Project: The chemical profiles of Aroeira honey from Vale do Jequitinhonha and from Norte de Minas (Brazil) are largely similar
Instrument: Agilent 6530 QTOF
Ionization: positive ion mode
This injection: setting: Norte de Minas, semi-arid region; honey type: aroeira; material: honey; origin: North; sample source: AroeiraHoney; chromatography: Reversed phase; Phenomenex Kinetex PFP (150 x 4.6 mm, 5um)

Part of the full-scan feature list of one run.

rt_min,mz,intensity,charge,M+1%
5.66,180.101,1.3e3,-,-
5.66,122.053,1.0e3,-,-
5.67,265.023,1.8e3,-,-
5.67,252.168,1.1e3,-,-
5.67,297.240,1.1e3,-,-
5.68,320.115,2.3e3,1,36
5.68,244.942,1.8e3,-,-
5.68,166.960,1.1e3,-,-
5.68,315.157,1.0e3,-,-
5.68,154.976,1.0e3,-,-
5.69,229.060,2.1e3,-,-
5.70,320.111,2.6e3,-,-
5.70,135.043,1.1e3,-,-
5.72,378.179,1.5e3,-,-
5.72,175.085,1.2e3,-,-
5.73,130.065,2.0e3,-,-
5.73,106.066,4.5e3,1,14
5.73,366.263,2.0e3,1,33
5.73,458.419,1.3e3,-,-
5.73,109.944,1.1e3,-,-
5.74,231.078,2.5e3,-,-
5.74,479.393,2.1e3,-,-
5.75,122.097,2.0e3,-,-
5.75,506.420,1.2e3,1,45
5.76,172.133,1.2e3,-,-
5.78,240.943,2.9e3,-,-
5.78,134.943,1.1e3,-,-
5.79,272.145,1.0e3,-,-
5.80,166.958,1.3e3,-,-
5.81,141.962,1.1e3,-,-
5.82,133.928,1.9e3,-,-
5.82,252.171,1.8e3,-,-
5.82,114.949,1.2e3,-,-
5.82,144.066,1.1e3,-,-
5.83,299.113,1.6e3,-,-
5.83,233.202,1.3e3,-,-
5.83,441.802,1.1e3,-,-
5.83,299.117,1.1e3,-,-
5.83,129.053,1.0e3,-,-
5.84,272.148,1.7e3,-,-
5.84,120.081,1.3e3,-,-
5.85,254.140,1.2e3,-,-
5.86,152.980,1.8e3,-,-
5.89,135.044,1.2e3,-,-
5.89,234.159,4.0e3,-,-
5.89,322.129,3.6e3,1,18
5.89,176.092,3.3e3,-,-
5.89,144.101,1.2e3,-,-
5.90,137.965,1.4e3,-,-
5.90,364.198,1.1e3,-,-
5.91,339.157,2.4e3,-,-
5.91,543.187,1.5e3,-,-
5.92,122.097,2.7e3,-,-
5.92,543.181,1.7e3,-,-
5.93,263.093,1.4e3,-,-
5.93,160.133,1.1e3,-,-
5.94,160.075,4.4e3,-,-
5.94,383.146,3.0e3,-,-
5.94,152.983,1.4e3,-,-
5.94,214.144,3.5e3,-,-
5.94,140.958,1.4e3,-,-
5.94,329.169,1.3e3,-,-
5.94,177.100,1.3e3,-,-
5.94,113.059,1.1e3,-,-
5.95,132.044,1.1e3,-,-
5.96,252.171,2.0e3,-,-
5.96,351.118,1.4e3,-,-
5.96,149.061,1.3e3,-,-
5.96,160.130,1.2e3,-,-
5.97,353.303,1.3e3,-,-
5.98,394.208,1.7e3,-,-
6.00,178.124,1.1e3,-,-
6.01,265.022,1.2e3,-,-
6.02,122.097,3.3e3,-,-
6.02,130.123,1.9e3,-,-
6.02,127.039,1.8e3,-,-
6.03,190.144,3.0e3,-,-
6.03,304.175,1.8e3,-,-
6.04,174.103,1.3e3,-,-
6.04,120.907,1.0e3,-,-
6.05,127.070,1.1e3,-,-
6.05,126.967,1.1e3,-,-
6.06,381.145,2.3e3,-,-
6.07,166.959,1.2e3,-,-
6.07,141.001,1.1e3,-,-
6.08,419.315,1.1e3,-,-
6.09,441.800,1.1e3,-,-
6.10,124.041,1.3e3,-,-
6.10,233.202,1.3e3,-,-
6.10,158.060,1.1e3,-,-
6.12,134.942,1.1e3,-,-
6.13,308.113,1.9e3,-,-
6.14,116.930,1.5e3,-,-
6.14,178.123,1.2e3,-,-
6.15,180.101,1.5e3,-,-
6.16,122.054,1.0e3,-,-
6.16,490.192,2.5e3,1,35
6.16,282.120,2.0e3,-,-
6.16,180.103,1.6e3,-,-
6.16,136.063,1.4e3,-,-
6.17,414.271,1.6e3,-,-
6.17,274.166,1.0e3,-,-
6.18,365.134,2.6e3,-,-
6.18,135.044,1.9e3,-,-
6.18,122.968,1.7e3,-,-
6.18,347.125,1.7e3,-,-
6.18,109.942,1.7e3,-,-
6.19,121.030,3.6e3,-,-
6.19,122.097,3.5e3,-,-
6.19,167.033,1.5e3,-,-
6.19,150.077,1.2e3,-,-
6.19,111.044,1.2e3,-,-
6.19,124.039,1.1e3,-,-
6.20,923.013,4.0e3,-,-
6.20,297.241,2.0e3,-,-
6.21,279.160,1.7e3,-,-
6.21,315.157,1.5e3,-,-
6.21,173.072,3.4e3,-,-
6.21,329.173,2.1e3,-,-
6.21,352.198,1.7e3,-,-
6.22,107.049,1.4e3,-,-
6.22,174.991,1.2e3,-,-
6.22,103.055,1.1e3,-,-
6.23,166.086,1.5e3,-,-
6.23,394.208,1.5e3,1,36
6.24,351.121,3.6e3,-,-
6.24,194.118,3.0e3,1,15
6.24,274.107,2.0e3,-,-
6.24,413.222,1.9e3,-,-
6.24,152.981,1.7e3,-,-
6.24,127.073,1.5e3,-,-
6.25,220.097,2.5e3,-,-
6.25,174.091,1.5e3,-,-
6.25,232.096,1.2e3,-,-
6.25,273.182,1.2e3,-,-
6.26,246.114,4.5e3,-,-
6.26,100.957,1.7e3,-,-
6.26,244.097,1.5e3,-,-
6.26,265.126,1.2e3,-,-
6.27,120.081,2.5e3,-,-
6.27,248.149,1.3e3,-,-
6.27,120.907,1.1e3,-,-
6.27,143.072,2.2e3,-,-
6.27,265.023,1.5e3,-,-
6.27,178.125,1.0e3,-,-
6.28,136.075,1.9e3,-,-
6.28,116.931,1.8e3,-,-
6.28,149.055,1.4e3,-,-
6.28,117.058,1.3e3,-,-
6.28,208.096,1.1e3,-,-
6.29,159.069,1.3e3,-,-
6.29,119.050,1.1e3,-,-
6.30,323.125,2.1e3,-,-
6.30,153.041,1.5e3,-,-
6.30,501.158,1.4e3,-,-
6.32,339.155,1.2e3,-,-
6.34,232.098,1.5e3,-,-
6.36,369.272,4.0e3,1,24
6.37,196.131,4.2e3,-,-
6.37,409.198,2.0e3,1,41
6.38,216.979,1.1e3,-,-
6.39,472.155,1.1e3,-,-
6.40,113.963,3.1e3,-,-
6.40,193.931,1.1e3,-,-
6.41,122.097,2.4e3,-,-
6.42,133.928,2.1e3,-,-
6.43,166.960,1.3e3,-,-
6.44,140.987,1.2e3,-,-
6.45,121.051,3.8e3,1,13
6.45,241.945,2.0e3,-,-
6.45,160.133,1.7e3,-,-
6.45,265.024,1.5e3,-,-
6.45,137.966,1.1e3,-,-
6.46,114.129,2.4e3,-,-
6.46,194.117,1.6e3,-,-
6.47,319.129,1.4e3,-,-
6.47,152.902,1.3e3,-,-
6.47,414.272,1.1e3,-,-
6.47,251.169,1.1e3,-,-
6.47,111.045,1.1e3,-,-
6.48,136.075,2.1e3,-,-
6.48,178.122,1.9e3,-,-
6.48,393.298,1.1e3,-,-
6.50,412.218,4.0e3,1,19
6.50,652.246,1.6e3,1,48
6.50,381.143,1.4e3,-,-
6.50,150.092,1.3e3,-,-
6.50,424.047,1.3e3,-,-
6.51,174.091,1.2e3,-,-
6.52,402.063,2.4e3,1,31
6.52,464.062,1.7e3,-,-
6.52,331.149,1.5e3,-,-
6.52,192.102,1.1e3,-,-
6.53,246.113,5.0e3,-,-
6.53,162.091,4.2e3,-,-
6.53,145.050,1.2e3,-,-
6.54,274.108,2.5e3,-,-
6.54,294.122,2.1e3,-,-
6.54,412.089,1.9e3,-,-
6.54,280.120,1.6e3,-,-
6.54,220.097,1.3e3,-,-
6.54,388.083,1.2e3,-,-
6.54,133.084,2.2e3,-,-
6.54,412.092,1.9e3,-,-
6.54,217.105,1.8e3,-,-
6.54,143.059,1.8e3,-,-
6.54,170.997,1.4e3,-,-
6.54,420.035,1.1e3,-,-
6.55,127.039,2.7e3,-,-
6.55,276.055,2.6e3,-,-
6.55,144.080,2.3e3,-,-
6.55,709.191,2.3e3,1,48
6.55,418.035,2.3e3,-,-
6.55,178.124,1.8e3,-,-
6.56,179.090,2.4e3,-,-
6.56,502.157,1.2e3,-,-
6.57,244.097,2.0e3,-,-
6.57,202.143,1.7e3,-,-
6.57,721.214,1.3e3,-,-
6.57,546.149,1.3e3,-,-
6.57,333.108,1.1e3,-,-
6.58,715.199,1.9e3,1,36
6.58,298.132,1.9e3,-,-
6.58,310.082,1.6e3,-,-
6.58,222.114,1.4e3,-,-
6.58,220.100,1.2e3,-,-
6.59,693.218,5.1e3,1,41
6.59,699.231,3.1e3,-,-
6.59,731.172,1.7e3,-,-
6.59,331.146,1.4e3,-,-
6.59,677.238,1.2e3,-,-
6.59,332.110,4.1e3,-,-
6.59,196.131,2.6e3,-,-
6.59,268.118,1.9e3,-,-
6.59,298.128,1.6e3,-,-
6.59,569.118,1.5e3,-,-
6.59,204.100,1.4e3,-,-
6.59,279.162,1.4e3,-,-
6.59,454.172,1.3e3,-,-
6.59,167.033,1.2e3,-,-
6.59,753.149,1.1e3,1,52
6.60,501.159,4.6e3,1,21
6.60,405.172,2.6e3,-,-
6.60,382.059,1.8e3,-,-
6.60,314.101,1.5e3,-,-
6.60,752.151,1.3e3,-,-
6.60,101.039,1.3e3,-,-
6.60,533.171,1.1e3,-,-
6.61,701.212,3.0e3,1,33
6.61,515.187,2.7e3,1,37
6.61,528.144,2.4e3,-,-
6.61,405.174,2.3e3,-,-
6.61,257.982,1.8e3,-,-
6.61,542.186,1.7e3,-,-
6.61,679.232,1.6e3,-,-
6.61,572.141,1.5e3,-,-
6.61,734.189,1.4e3,-,-
6.61,381.051,1.4e3,-,-
6.61,700.234,1.4e3,-,-
6.61,708.185,1.1e3,-,-
6.62,520.204,5.1e3,1,31
6.62,148.076,4.7e3,-,-
6.62,353.133,3.6e3,1,32
6.62,539.159,3.2e3,-,-
6.62,255.983,3.1e3,-,-
6.62,385.086,3.1e3,1,35
6.62,250.040,2.6e3,-,-
6.62,302.010,2.3e3,-,-
6.62,387.164,2.2e3,-,-
6.62,549.162,2.1e3,-,-
6.62,264.171,2.1e3,-,-
6.62,553.147,2.0e3,-,-
6.62,723.192,2.0e3,1,69
6.62,547.138,1.7e3,-,-
6.62,556.170,1.7e3,1,52
6.62,499.166,1.7e3,-,-
6.62,550.160,1.6e3,-,-
6.62,373.107,1.6e3,-,-
6.62,407.067,1.6e3,-,-
6.62,421.061,1.4e3,-,-
6.62,554.150,1.3e3,-,-
6.62,397.110,1.1e3,-,-
6.63,518.211,3.0e3,1,53
6.63,391.095,2.6e3,-,-
6.63,375.122,1.4e3,-,-
6.63,234.061,1.4e3,-,-
6.63,559.162,1.3e3,-,-
6.63,578.156,1.0e3,-,-
6.64,188.068,3.9e3,-,-
6.64,264.055,1.7e3,-,-
6.64,117.058,1.7e3,-,-
6.64,230.080,1.6e3,-,-
6.64,730.168,1.3e3,-,-
6.64,333.115,1.3e3,-,-
6.64,546.144,1.2e3,-,-
6.64,392.095,1.3e3,-,-
6.64,202.098,1.2e3,-,-
6.64,112.039,1.1e3,-,-
6.64,156.081,1.1e3,-,-
6.65,339.105,2.7e3,1,26
6.66,365.106,2.2e3,-,-
6.66,256.098,1.3e3,-,-
6.67,401.194,1.1e3,-,-
6.67,359.122,1.1e3,-,-
6.68,420.033,1.1e3,-,-
6.69,321.142,2.8e3,-,-
6.69,302.141,2.3e3,-,-
6.69,145.049,1.2e3,-,-
6.69,534.156,1.1e3,-,-
6.70,122.969,1.2e3,-,-
6.70,233.131,1.2e3,-,-
6.72,202.107,2.7e3,-,-
6.72,232.155,1.9e3,-,-
6.72,366.216,1.2e3,-,-
6.72,144.102,1.2e3,-,-
6.73,184.097,2.1e3,-,-
6.73,152.905,1.1e3,-,-
6.73,140.958,1.0e3,-,-
6.74,126.949,1.1e3,-,-
6.75,136.931,4.9e3,-,-
6.75,250.164,1.2e3,-,-
6.76,393.204,1.2e3,1,38
6.77,162.130,1.2e3,-,-
6.78,283.122,3.0e3,-,-
6.78,446.202,2.3e3,1,42
6.78,245.081,1.5e3,-,-
6.78,138.964,1.4e3,-,-
6.78,414.269,1.3e3,-,-
6.79,118.919,3.7e3,-,-
6.79,121.030,3.2e3,-,-
6.79,303.145,1.3e3,-,-
6.79,579.297,1.2e3,-,-
6.79,405.163,1.1e3,-,-
6.79,107.086,1.0e3,-,-
6.80,297.241,2.1e3,-,-
6.80,152.984,1.2e3,-,-
6.80,179.088,1.1e3,-,-
6.81,315.155,1.7e3,1,32
6.81,273.185,1.2e3,-,-
6.81,319.130,1.1e3,-,-
6.81,166.960,1.1e3,-,-
6.81,134.943,1.1e3,-,-
6.81,161.065,2.2e3,-,-
6.81,107.071,1.6e3,-,-
6.82,152.980,1.1e3,-,-
6.83,128.951,3.1e3,-,-
6.83,274.120,2.4e3,1,19
6.83,230.129,2.4e3,-,-
6.83,265.024,1.6e3,-,-
6.83,258.123,1.4e3,-,-
6.83,225.110,1.3e3,-,-
6.84,256.109,1.7e3,-,-
6.84,135.044,1.3e3,-,-
6.84,137.060,1.2e3,-,-
6.84,943.992,1.1e3,-,-
6.85,156.077,2.0e3,-,-
6.85,342.109,1.5e3,-,-
6.85,127.074,1.2e3,-,-
6.85,185.111,1.0e3,-,-
6.86,173.107,2.6e3,-,-
6.86,111.044,1.2e3,-,-
6.86,234.114,2.5e3,-,-
6.86,501.159,2.2e3,-,-
6.86,176.089,1.4e3,-,-
6.86,126.967,1.4e3,-,-
6.86,299.133,1.1e3,-,-
6.87,191.118,3.1e3,-,-
6.87,252.125,1.6e3,-,-
6.87,148.076,1.5e3,-,-
6.87,232.153,1.4e3,-,-
6.88,157.076,2.3e3,-,-
6.89,158.061,5.3e3,-,-
6.89,367.150,4.6e3,-,-
6.89,329.173,1.9e3,-,-
6.89,161.060,1.6e3,-,-
6.89,144.081,1.2e3,-,-
6.90,529.154,1.5e3,-,-
6.90,205.095,1.4e3,-,-
6.90,216.123,1.1e3,-,-
6.91,217.105,4.0e3,-,-
6.91,262.109,2.5e3,-,-
6.91,192.066,2.2e3,-,-
6.91,174.055,1.9e3,-,-
6.91,118.066,2.5e3,-,-
6.91,414.271,1.7e3,-,-
6.91,120.046,1.1e3,-,-
6.92,160.076,5.2e3,-,-
6.92,194.118,1.9e3,-,-
6.92,120.954,1.7e3,-,-
6.92,179.071,1.1e3,-,-
6.92,177.102,1.1e3,-,-
6.94,109.029,1.8e3,-,-
6.94,401.193,1.2e3,-,-
6.94,187.153,1.2e3,-,-
6.95,441.802,1.3e3,-,-
6.96,161.062,1.6e3,-,-
6.96,339.156,1.4e3,-,-
6.96,543.181,1.4e3,-,-
6.96,110.067,1.3e3,-,-
6.97,441.297,1.3e3,-,-
